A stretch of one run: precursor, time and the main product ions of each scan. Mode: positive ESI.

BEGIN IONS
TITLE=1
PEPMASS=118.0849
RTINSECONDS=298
112.9525 6
118.0853 100
END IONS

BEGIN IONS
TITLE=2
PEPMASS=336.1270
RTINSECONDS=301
131.0846 58
158.9912 65
159.1161 75
234.8313 77
235.1686 67
240.0819 60
261.1033 60
273.1048 62
280.1216 100
282.0984 73
289.1245 60
294.1041 69
321.0739 65
327.1027 81
END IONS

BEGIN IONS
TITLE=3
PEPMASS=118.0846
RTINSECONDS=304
117.0564 8
118.0848 100
END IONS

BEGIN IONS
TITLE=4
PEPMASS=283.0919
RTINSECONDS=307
113.0932 7
184.1149 8
202.0967 6
233.8916 9
240.1315 9
244.9340 6
256.0594 7
260.9161 6
263.1230 9
264.1399 14
264.1915 6
273.7746 8
275.0017 5
283.0951 100
END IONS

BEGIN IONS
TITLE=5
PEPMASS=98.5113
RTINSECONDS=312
79.0150 13
87.0028 36
87.5016 9
95.5647 10
98.5125 100
END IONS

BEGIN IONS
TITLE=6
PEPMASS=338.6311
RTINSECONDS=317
81.0328 29
98.9737 57
116.9855 80
134.9947 29
135.0796 35
158.0112 48
176.0234 56
216.1141 33
217.1219 27
234.0908 93
243.0952 75
252.1029 34
304.1069 37
337.1041 100
END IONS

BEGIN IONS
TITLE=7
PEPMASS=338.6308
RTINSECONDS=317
98.9742 100
116.9853 26
134.9962 24
135.0780 37
139.9978 24
158.0112 63
176.0224 47
200.0761 23
216.1118 45
225.0862 23
234.0885 90
243.0952 73
273.1049 28
337.1005 69
END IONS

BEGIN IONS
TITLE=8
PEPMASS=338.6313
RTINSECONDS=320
98.9739 17
116.9854 13
135.0807 14
158.0114 23
169.1032 13
176.0219 17
189.1319 14
220.0909 12
234.0953 35
243.0932 33
252.1031 13
273.0988 15
273.1151 16
337.1071 100
END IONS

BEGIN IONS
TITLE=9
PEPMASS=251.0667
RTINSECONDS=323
134.0598 1
152.0726 1
251.0667 100
END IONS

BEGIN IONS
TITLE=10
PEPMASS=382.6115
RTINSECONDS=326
175.0381 10
183.0799 6
187.0377 7
229.0843 19
257.0633 25
266.0697 89
275.0753 35
285.0403 10
303.0529 23
321.0622 6
362.0996 15
371.1043 100
372.1068 9
380.1078 34
END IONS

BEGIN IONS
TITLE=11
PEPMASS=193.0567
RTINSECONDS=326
129.0178 12
134.0705 11
151.9970 10
152.0259 8
153.0549 9
155.0642 16
157.0662 13
161.0356 88
161.2012 9
170.0414 100
171.0801 8
179.0446 46
187.0023 18
193.0553 44
END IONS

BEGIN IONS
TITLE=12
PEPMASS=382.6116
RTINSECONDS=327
175.0382 6
211.0730 6
229.0855 20
248.0617 5
257.0641 30
266.0698 74
275.0740 37
285.0431 8
303.0519 21
362.1002 14
371.1028 100
372.1033 8
380.1081 37
381.1082 5
END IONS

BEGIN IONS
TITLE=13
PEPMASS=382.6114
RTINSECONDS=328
175.0375 8
229.0855 10
230.0866 4
248.0586 5
257.0652 19
266.0691 62
267.0712 4
275.0745 34
285.0436 5
303.0532 18
362.0976 15
371.1033 100
372.1056 8
380.1074 34
END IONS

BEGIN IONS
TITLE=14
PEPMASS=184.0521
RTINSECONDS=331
95.0876 6
97.9668 7
121.1080 6
123.0463 5
135.0389 6
152.0283 18
152.0736 6
156.9591 7
161.0362 44
162.0356 6
170.0401 100
179.0451 22
182.0513 27
184.0544 12
END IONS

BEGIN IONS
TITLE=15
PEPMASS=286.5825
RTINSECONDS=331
152.0592 7
159.0403 9
196.1106 18
211.0753 8
213.0542 10
229.0862 13
234.9515 8
257.0670 39
266.0702 100
266.2377 10
273.0696 17
275.0739 96
275.2013 8
285.0428 8
END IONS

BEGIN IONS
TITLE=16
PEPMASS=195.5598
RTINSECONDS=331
128.0612 6
142.0446 4
152.0307 15
155.0852 7
161.0352 51
161.2035 5
162.0303 4
170.0400 100
173.0447 10
174.9684 4
179.0460 15
182.0478 9
191.0543 7
193.0560 36
END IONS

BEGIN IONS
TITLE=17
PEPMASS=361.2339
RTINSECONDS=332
81.0284 33
125.0546 49
140.0013 30
142.0733 22
158.0106 50
176.0259 46
199.0349 21
201.1274 31
244.0873 21
256.0935 29
259.0887 24
259.1686 100
277.1809 25
361.2363 92
END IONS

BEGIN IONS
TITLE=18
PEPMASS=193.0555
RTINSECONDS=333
124.0330 8
134.0013 8
135.0426 8
142.0442 8
152.0301 28
161.0353 65
170.0396 44
178.0263 22
179.0441 30
182.0502 10
183.0796 26
184.0644 13
191.0379 7
193.0544 100
END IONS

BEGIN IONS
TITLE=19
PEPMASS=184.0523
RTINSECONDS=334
97.9662 6
133.0407 5
133.9792 5
143.0199 8
151.9914 5
152.0198 10
159.9661 19
161.0346 52
170.0403 100
170.1743 6
173.0435 7
177.9789 7
179.0426 20
182.0512 8
END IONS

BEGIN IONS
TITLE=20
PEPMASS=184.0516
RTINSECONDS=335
113.9641 16
133.0698 8
142.0443 9
152.0679 12
153.9528 10
155.0826 12
159.9679 10
161.0338 49
164.0410 12
165.0687 9
170.0410 100
179.0464 61
182.0501 22
184.0521 24
END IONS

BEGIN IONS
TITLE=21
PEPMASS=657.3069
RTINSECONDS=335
125.0974 2
129.0583 2
187.0947 2
227.0879 5
227.1250 3
245.1385 3
267.1167 2
396.1483 1
413.1778 18
414.1761 2
453.2083 9
462.0836 1
542.1827 1
657.3081 100
END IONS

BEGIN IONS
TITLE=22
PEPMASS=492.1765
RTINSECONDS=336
251.0649 11
264.0994 76
265.0852 5
265.1048 5
269.0764 7
279.0938 4
282.1086 16
374.1789 4
401.2419 8
402.2539 4
445.2340 18
446.2339 5
489.2256 100
490.2242 29
END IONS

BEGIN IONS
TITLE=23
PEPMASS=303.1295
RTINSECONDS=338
163.0509 18
206.0769 79
208.1098 18
217.1053 16
218.1130 15
219.0860 27
227.1014 18
240.1104 100
243.0493 26
249.1151 35
261.1883 17
272.0916 15
285.1719 16
287.0806 30
END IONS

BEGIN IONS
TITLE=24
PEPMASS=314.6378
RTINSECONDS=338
206.0783 29
215.0830 11
218.1076 15
219.0897 13
227.1176 9
231.1084 9
240.1097 100
241.1147 7
249.1152 46
257.0743 8
262.0998 22
271.1071 26
274.1098 17
313.1353 9
END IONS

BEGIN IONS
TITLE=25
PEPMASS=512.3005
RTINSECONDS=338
221.1214 5
269.0816 4
281.0776 11
282.0797 6
305.0345 4
323.0702 4
341.1255 4
359.2283 5
397.1967 4
421.2397 7
432.9705 4
439.1903 5
467.2324 6
512.3023 100
END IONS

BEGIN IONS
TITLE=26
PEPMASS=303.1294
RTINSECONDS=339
155.0339 68
165.0656 56
168.0812 44
183.0649 50
206.0773 100
217.0925 50
230.0946 58
244.0625 58
249.1096 77
258.0770 92
262.0981 55
265.0030 51
270.1087 48
287.0751 85
END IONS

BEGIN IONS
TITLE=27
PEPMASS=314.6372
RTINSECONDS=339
149.0546 20
206.0764 32
215.0294 18
218.1127 25
219.0819 17
229.0803 20
239.0932 21
240.1079 100
248.1026 20
249.1141 35
252.1192 16
257.0745 18
258.0853 14
262.1068 30
END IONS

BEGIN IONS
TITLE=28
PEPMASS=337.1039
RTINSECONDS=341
136.1237 5
173.0589 5
206.1333 6
221.0398 5
276.1216 9
280.8651 5
282.0948 5
297.0045 6
297.0613 8
312.9347 9
323.0085 5
335.0663 9
335.2172 6
337.1040 100
END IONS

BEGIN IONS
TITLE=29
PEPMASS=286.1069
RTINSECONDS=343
180.0797 24
181.0838 17
214.0557 17
224.1035 28
228.0717 19
229.0826 36
238.1588 34
257.0465 24
258.0759 31
266.0651 19
267.1666 18
268.1650 21
275.0765 32
286.1083 100
END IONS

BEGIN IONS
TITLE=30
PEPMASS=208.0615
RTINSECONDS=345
125.9841 9
140.0792 8
143.0842 8
146.0300 8
147.0198 10
160.0296 10
165.0224 10
167.0322 8
184.0505 8
185.0468 100
194.0500 69
199.0556 14
202.1034 8
208.0619 28
END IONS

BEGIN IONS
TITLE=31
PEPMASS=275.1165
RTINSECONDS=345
159.0621 20
173.0629 16
194.0597 12
198.9585 10
229.0476 44
229.0832 16
234.0902 18
234.9418 13
243.1002 10
249.9820 14
256.1304 13
257.1354 17
259.0942 100
260.1111 10
END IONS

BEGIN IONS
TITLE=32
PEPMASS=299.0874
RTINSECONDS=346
156.0506 24
186.1255 56
224.0613 36
243.0633 41
258.0803 27
259.0944 80
281.0729 100
282.0474 53
286.1325 27
289.0899 25
290.0571 37
296.0774 45
296.7767 32
299.0900 72
END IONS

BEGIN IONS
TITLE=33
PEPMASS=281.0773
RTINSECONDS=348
168.0780 1
180.0790 2
181.0861 5
183.1072 1
194.0986 1
196.1097 2
206.0920 1
217.0831 1
266.1465 2
281.0769 100
END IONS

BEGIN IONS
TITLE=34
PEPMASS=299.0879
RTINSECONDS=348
184.0465 33
196.1152 31
227.0687 41
228.0388 33
235.0632 33
243.0688 37
252.0623 39
273.0451 32
281.0812 100
289.0841 57
290.0629 44
296.2740 38
297.0796 47
299.0898 66
END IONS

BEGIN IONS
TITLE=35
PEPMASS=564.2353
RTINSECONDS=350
181.0895 3
196.1084 6
229.0472 2
259.0941 23
260.0962 4
281.0775 20
282.0814 6
299.0922 7
304.1530 7
306.0746 3
306.1452 100
307.1511 17
324.1577 5
337.1044 5
END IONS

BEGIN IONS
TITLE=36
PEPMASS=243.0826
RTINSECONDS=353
113.9672 42
116.0050 35
159.0555 25
168.9058 24
175.0403 100
189.0580 35
200.0428 33
211.0709 42
217.0835 57
220.0967 25
227.0627 27
228.0672 27
229.0714 50
230.0547 24
END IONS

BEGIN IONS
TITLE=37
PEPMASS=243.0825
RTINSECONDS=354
97.9876 18
113.9619 14
116.0030 12
141.0673 10
147.0441 11
153.0167 8
154.9853 10
175.0388 100
187.0517 8
199.0754 9
217.0843 20
227.0746 12
228.0714 15
230.0167 8
END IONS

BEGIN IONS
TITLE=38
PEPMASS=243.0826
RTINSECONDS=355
85.0636 12
86.0556 13
96.1193 12
129.0643 14
131.0473 24
137.0227 19
165.0160 13
175.0392 100
184.0493 14
187.0363 19
189.0560 20
199.0757 17
227.0658 62
232.0744 25
END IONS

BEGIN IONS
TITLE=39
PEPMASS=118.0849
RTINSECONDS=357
107.5106 5
118.0854 100
END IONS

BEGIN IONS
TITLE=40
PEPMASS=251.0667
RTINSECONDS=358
90.9451 7
115.0388 7
131.9769 6
174.0297 7
186.9731 6
198.0955 11
208.9319 11
214.9488 6
229.1041 7
230.0971 14
234.9400 6
248.9361 6
249.1779 8
251.0685 100
END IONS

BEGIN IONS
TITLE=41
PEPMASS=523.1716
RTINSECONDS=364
265.0818 100
266.0851 14
281.0767 20
282.0780 3
283.0921 2
288.0818 3
296.0799 1
299.0877 6
300.0921 1
306.1088 2
391.1196 1
399.1189 3
400.1248 2
408.1188 1
END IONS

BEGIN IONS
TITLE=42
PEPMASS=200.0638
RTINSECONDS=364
148.0199 6
148.0814 7
150.0258 10
159.0475 12
167.0372 11
168.0475 18
171.0420 8
176.0402 100
176.1628 8
177.0464 31
185.0447 64
186.0479 11
193.9738 6
194.0528 35
END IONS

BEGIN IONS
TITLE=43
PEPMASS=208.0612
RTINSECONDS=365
125.9839 8
158.0311 7
162.0118 7
167.0354 18
176.0405 100
184.9585 6
185.0466 73
185.1516 5
194.0267 7
194.0505 34
199.0588 22
200.0426 6
201.0581 5
208.0620 38
END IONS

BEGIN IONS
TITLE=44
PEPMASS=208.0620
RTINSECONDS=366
147.0201 7
155.0820 7
167.0329 13
176.0406 100
181.0692 6
184.8651 6
185.0478 88
185.1723 5
189.0517 5
194.0518 45
197.0517 5
199.0075 7
199.0567 14
208.0623 32
END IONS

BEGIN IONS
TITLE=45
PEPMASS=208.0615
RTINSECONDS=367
129.0736 7
156.0227 6
158.0318 12
162.0077 8
167.0359 54
174.0136 6
176.0404 99
185.0462 100
187.0731 5
194.0511 66
197.0526 7
199.0598 13
206.0566 6
208.0611 43
END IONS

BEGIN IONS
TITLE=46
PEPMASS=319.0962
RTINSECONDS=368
176.0432 6
217.0467 5
229.0484 6
243.0654 6
259.0946 42
278.0711 17
281.0785 29
287.0761 41
296.0804 83
299.0865 5
305.0841 100
306.0909 6
315.0482 7
317.0957 6
END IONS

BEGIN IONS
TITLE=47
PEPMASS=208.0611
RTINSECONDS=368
84.9588 12
143.9950 14
149.0271 16
156.0271 21
158.0292 8
167.0348 27
167.2080 10
176.0420 100
180.0140 7
185.0460 81
194.0492 35
199.0624 14
203.1475 7
208.0617 44
END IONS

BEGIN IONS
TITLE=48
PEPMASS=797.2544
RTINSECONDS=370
102.0569 3
281.0453 5
281.0778 100
282.0501 4
282.0831 22
293.0666 3
299.0879 25
300.0901 5
322.0906 3
410.1590 4
539.1700 46
540.1722 16
682.0858 3
735.3014 4
END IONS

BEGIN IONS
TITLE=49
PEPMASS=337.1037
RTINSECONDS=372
179.0084 8
216.9431 9
219.1611 10
242.9253 12
278.0647 11
294.9287 9
296.0756 10
304.9586 10
306.1100 14
312.9264 21
318.2405 20
333.1739 9
335.2161 17
337.1062 100
END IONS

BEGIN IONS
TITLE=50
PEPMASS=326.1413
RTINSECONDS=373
105.0321 27
224.1049 38
254.1441 9
255.0525 22
270.0744 100
271.0827 18
276.1134 9
281.1563 17
282.0652 12
290.0806 26
290.8981 9
297.0896 9
302.1001 15
323.8933 12
END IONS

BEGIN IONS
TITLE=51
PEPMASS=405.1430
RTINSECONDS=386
289.0871 4
309.0832 9
310.0845 3
335.0582 5
347.1021 14
348.1030 4
350.0956 4
375.0974 14
377.0947 3
377.1506 20
392.1259 3
393.1127 3
402.1333 4
405.1427 100
END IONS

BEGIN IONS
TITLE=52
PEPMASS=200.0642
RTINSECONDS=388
150.9785 20
158.9701 24
168.0587 21
174.9714 23
175.9719 78
175.9959 43
176.9699 51
177.0471 100
185.0156 22
185.0436 26
186.0528 64
194.0437 26
194.9940 20
197.0537 43
END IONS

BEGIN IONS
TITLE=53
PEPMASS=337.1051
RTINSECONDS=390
232.0352 6
256.0545 6
273.0803 6
276.9036 13
277.0432 6
281.8708 6
284.1964 7
295.1455 6
295.9160 6
296.9115 7
308.9099 7
315.1197 7
316.0939 6
337.1026 100
END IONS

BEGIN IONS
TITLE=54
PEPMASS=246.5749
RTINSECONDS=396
115.0507 15
131.0473 15
175.0413 11
177.0534 14
182.0911 16
187.0397 23
189.0538 100
201.0513 36
215.0696 17
217.0432 12
222.0637 12
229.0858 19
235.0661 38
244.9427 14
END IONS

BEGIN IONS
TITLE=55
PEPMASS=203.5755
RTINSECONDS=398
109.0428 5
147.1163 7
161.0456 6
168.0561 7
171.0424 5
175.0426 6
178.0219 8
178.0569 100
179.0463 8
187.0609 59
188.0639 13
190.0645 13
192.0687 12
201.0706 66
END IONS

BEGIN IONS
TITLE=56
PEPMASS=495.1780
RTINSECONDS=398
245.1142 7
251.0662 52
265.0867 8
267.0990 100
268.0967 18
269.0571 6
269.0788 10
270.0805 9
274.0845 7
283.0939 7
285.1072 18
286.1116 10
379.1233 7
387.1295 10
END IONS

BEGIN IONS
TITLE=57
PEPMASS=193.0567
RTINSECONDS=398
135.0430 17
136.0103 15
150.0293 13
158.0218 13
169.0292 13
169.0546 15
170.0395 31
178.0542 100
181.0642 18
182.0637 29
187.0626 80
187.1040 14
189.7723 25
193.0563 24
END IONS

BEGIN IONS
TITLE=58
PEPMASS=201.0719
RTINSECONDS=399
141.0711 7
146.9637 11
151.0355 14
166.0447 7
169.0376 7
169.2180 9
171.0428 8
176.9735 18
178.0566 100
179.0579 8
185.9774 10
187.0618 62
192.0658 15
192.2146 10
END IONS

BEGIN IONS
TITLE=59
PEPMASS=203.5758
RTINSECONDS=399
141.0694 6
149.0354 6
150.0231 5
160.0466 7
165.0474 4
169.0538 18
170.0379 4
178.0562 100
187.0606 62
188.0638 6
190.0649 21
192.0657 13
199.0714 6
201.0711 55
END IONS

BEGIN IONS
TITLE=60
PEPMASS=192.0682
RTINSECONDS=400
127.0353 11
140.0265 12
157.0607 14
161.0380 11
167.9882 11
177.8532 13
178.0542 38
178.1735 15
178.2166 14
179.0542 13
185.9587 12
187.0637 100
189.7797 14
192.0706 16
END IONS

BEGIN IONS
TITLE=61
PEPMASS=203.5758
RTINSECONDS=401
117.0643 15
149.0178 10
160.0083 14
160.0450 23
169.0566 15
170.0344 13
173.0398 11
178.0562 100
180.0232 13
187.0599 82
190.0700 24
192.0342 10
200.9724 11
201.0761 19
END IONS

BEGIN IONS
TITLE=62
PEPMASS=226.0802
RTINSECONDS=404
146.0325 30
155.0770 29
167.1466 31
171.0478 43
175.0406 74
184.9667 34
201.0544 41
201.9958 33
203.0647 75
212.0688 100
213.0538 62
214.0583 67
224.0555 32
224.0794 40
END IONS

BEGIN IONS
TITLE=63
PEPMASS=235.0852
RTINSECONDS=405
129.0679 5
160.0489 5
172.9612 6
174.0453 6
184.0402 5
194.0619 5
203.0667 76
212.0683 100
215.0341 7
215.0756 16
217.0759 7
221.0757 17
226.0801 25
227.0648 8
END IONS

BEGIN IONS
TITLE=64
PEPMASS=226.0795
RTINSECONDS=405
101.9999 28
131.0459 40
159.0410 30
173.0508 30
175.0418 99
184.9731 55
187.0411 79
187.0735 41
203.0613 100
212.0711 57
213.0638 35
215.0707 70
221.0734 34
224.0719 31
END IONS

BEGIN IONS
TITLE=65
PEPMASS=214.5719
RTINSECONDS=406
84.9587 12
125.9885 13
161.0331 8
175.0318 16
183.0618 9
184.0353 15
188.0358 8
192.9821 12
194.0642 14
203.0624 96
204.0939 8
205.7857 8
208.0322 8
212.0667 100
END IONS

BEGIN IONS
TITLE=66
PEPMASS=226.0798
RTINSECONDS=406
145.0645 19
156.9640 18
159.0426 30
184.9743 22
187.0395 18
194.0763 24
203.0678 48
204.7967 18
205.0826 19
211.0726 18
212.0662 100
213.0543 44
215.0736 34
224.0782 38
END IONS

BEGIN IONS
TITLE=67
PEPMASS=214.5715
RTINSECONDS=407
84.9584 8
153.0683 11
170.0425 15
171.0794 6
174.8313 8
181.0965 6
182.0315 8
185.0301 5
185.0593 5
193.0533 12
194.0588 16
203.0623 91
203.2549 7
212.0704 100
END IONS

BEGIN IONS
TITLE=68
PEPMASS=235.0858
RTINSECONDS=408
136.0868 12
184.0197 11
198.1260 15
203.0191 19
203.0614 100
204.1551 15
212.0687 74
212.1517 15
214.7977 15
215.0672 11
226.0781 54
227.0627 20
230.9364 21
232.0927 16
END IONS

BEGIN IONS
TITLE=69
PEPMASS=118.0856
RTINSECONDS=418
88.0298 7
118.0848 100
END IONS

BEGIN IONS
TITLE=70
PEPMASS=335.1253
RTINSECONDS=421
189.0545 17
193.7994 4
195.0282 5
262.1527 5
274.8978 4
279.8752 4
285.1472 4
294.9243 4
299.0540 5
308.0483 5
319.1109 6
323.2357 7
332.1163 11
335.1242 100
END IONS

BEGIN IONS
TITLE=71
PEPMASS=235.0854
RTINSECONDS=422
85.0658 12
99.9855 27
166.0271 22
175.0331 99
184.0384 39
193.0440 23
194.0403 18
203.0648 73
212.0678 48
215.2451 11
217.0784 18
221.0715 17
226.0859 16
235.0866 100
END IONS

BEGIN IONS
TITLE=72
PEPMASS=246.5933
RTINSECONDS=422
147.0459 55
174.1724 36
175.0312 57
184.0333 53
189.0554 100
203.0671 69
210.7786 39
213.0536 54
222.1226 65
226.0880 44
227.0702 42
235.0899 48
241.0465 62
245.0800 47
END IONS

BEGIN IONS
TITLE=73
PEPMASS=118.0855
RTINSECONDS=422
91.0546 8
118.0855 100
END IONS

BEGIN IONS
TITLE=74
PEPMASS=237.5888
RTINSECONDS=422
155.0841 15
166.0244 9
175.0325 94
184.0396 100
187.0449 11
193.0429 13
194.0598 21
203.0658 94
212.0659 20
212.1030 9
215.0748 24
221.0769 17
224.0786 20
235.0845 55
END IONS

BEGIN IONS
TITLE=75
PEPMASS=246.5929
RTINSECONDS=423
174.0147 34
175.0354 100
177.0533 52
184.0417 48
189.0540 47
190.0450 35
194.0344 36
203.0678 50
212.9192 42
224.7684 37
226.0793 37
234.0683 48
235.0179 39
245.0813 54
END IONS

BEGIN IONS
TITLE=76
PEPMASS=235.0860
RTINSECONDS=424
157.0235 17
171.9642 13
175.0310 41
184.0371 84
193.0411 19
194.0555 20
203.0615 90
210.8453 15
212.0687 24
215.0717 22
226.0826 17
229.9960 20
233.0786 24
235.0849 100
END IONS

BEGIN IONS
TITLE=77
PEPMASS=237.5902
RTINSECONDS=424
133.0223 13
161.0333 17
162.0397 12
170.0378 23
171.0170 13
172.0364 12
175.0326 100
184.0400 86
203.0645 91
204.0676 19
211.0774 14
212.0735 23
215.0763 28
235.0864 56
END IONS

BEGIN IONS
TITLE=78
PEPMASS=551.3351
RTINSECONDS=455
175.1142 7
191.1409 6
198.1306 7
211.1338 6
268.1690 24
284.0564 6
340.1117 15
488.1613 6
491.3136 16
492.3329 13
527.9859 6
542.5226 7
548.2321 6
551.3379 100
END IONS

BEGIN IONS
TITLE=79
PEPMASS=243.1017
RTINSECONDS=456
155.0593 16
187.0392 27
189.0542 15
200.9512 16
201.1970 15
213.0830 15
215.0715 17
215.1026 16
219.0193 16
219.0751 14
221.9663 19
224.0512 13
230.9288 14
243.1024 100
END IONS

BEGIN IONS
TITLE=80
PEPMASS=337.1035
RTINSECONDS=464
129.0271 8
140.9460 9
151.0994 8
177.0448 15
194.9077 8
227.9527 8
248.9381 9
258.1219 14
263.0640 12
269.9190 25
276.0642 11
290.0832 9
335.1220 14
337.1022 100
END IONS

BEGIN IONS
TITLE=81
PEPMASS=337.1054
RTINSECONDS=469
113.1320 44
123.0411 11
136.9350 13
159.0313 16
226.1505 16
276.9141 18
281.0882 16
290.1160 11
290.8945 15
294.9066 16
297.0952 12
299.9029 13
312.9524 12
337.1040 100
END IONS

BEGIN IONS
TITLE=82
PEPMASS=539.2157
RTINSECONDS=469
224.1430 8
234.1289 9
244.0591 36
250.1563 11
272.0542 100
273.0591 16
274.0676 13
395.4791 10
481.1874 10
482.1786 8
507.4940 16
521.2080 19
522.2103 13
539.2142 45
END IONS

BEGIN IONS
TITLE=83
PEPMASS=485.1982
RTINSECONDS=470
131.0479 24
154.9425 15
189.0561 67
190.0544 27
200.9441 19
203.0706 24
218.9549 25
229.0839 19
255.1014 29
283.1290 26
329.8516 13
394.9597 13
408.5013 14
485.1952 100
END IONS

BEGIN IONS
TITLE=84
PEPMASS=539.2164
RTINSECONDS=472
184.0756 9
244.0595 64
249.1483 8
250.1549 27
251.1598 11
272.0537 100
273.0568 30
274.0710 14
281.0750 9
338.0970 14
481.1734 8
507.5009 10
521.2051 27
539.2161 63
END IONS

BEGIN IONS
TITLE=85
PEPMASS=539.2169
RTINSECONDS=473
244.0586 33
250.1589 14
251.1676 4
252.1755 9
272.0546 100
273.0601 15
274.0719 7
338.1027 7
507.5025 8
509.9901 4
521.2109 20
522.2184 6
523.2193 4
539.2198 48
END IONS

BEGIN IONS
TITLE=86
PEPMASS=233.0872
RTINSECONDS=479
171.0298 12
182.0751 10
184.0452 11
201.0729 10
209.0295 12
210.0725 100
213.0735 16
219.0750 55
220.0657 22
221.0562 22
222.0803 20
223.0211 10
228.0809 16
231.0786 18
END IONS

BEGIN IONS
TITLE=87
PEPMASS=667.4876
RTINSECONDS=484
121.1020 4
125.0552 5
163.1439 3
235.0610 3
243.1725 16
329.9047 4
338.1055 4
345.1497 4
345.1875 5
345.2358 100
346.2427 21
349.1410 27
471.7072 3
528.9719 3
END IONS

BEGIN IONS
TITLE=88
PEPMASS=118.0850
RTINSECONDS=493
96.9905 6
118.0848 100
END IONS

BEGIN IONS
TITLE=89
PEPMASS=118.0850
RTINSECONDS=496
78.9836 7
118.0852 100
END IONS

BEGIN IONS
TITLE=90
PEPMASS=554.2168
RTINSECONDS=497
183.0768 3
242.0442 3
286.0703 2
292.0927 1
308.0521 1
308.0888 2
310.1059 11
311.1066 2
338.1021 11
339.1050 3
506.1520 2
536.2054 7
537.2073 3
554.2165 100
END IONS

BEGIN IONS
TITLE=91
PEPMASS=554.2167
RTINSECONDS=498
242.0469 2
255.0491 2
278.0750 2
284.0534 5
286.0691 3
297.0894 2
310.1092 9
312.1167 2
313.1423 3
338.1008 20
462.1281 2
506.1635 2
536.2054 3
554.2167 100
END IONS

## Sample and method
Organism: Citrus sinensis
Acquired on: maXis 4G
Preparation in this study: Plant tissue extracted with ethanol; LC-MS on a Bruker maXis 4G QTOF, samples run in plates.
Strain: Parson Brown
Hlb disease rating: 3
Genotype: rootstock: Sour Orange
Health: Sick
Material: Roots
Dataset: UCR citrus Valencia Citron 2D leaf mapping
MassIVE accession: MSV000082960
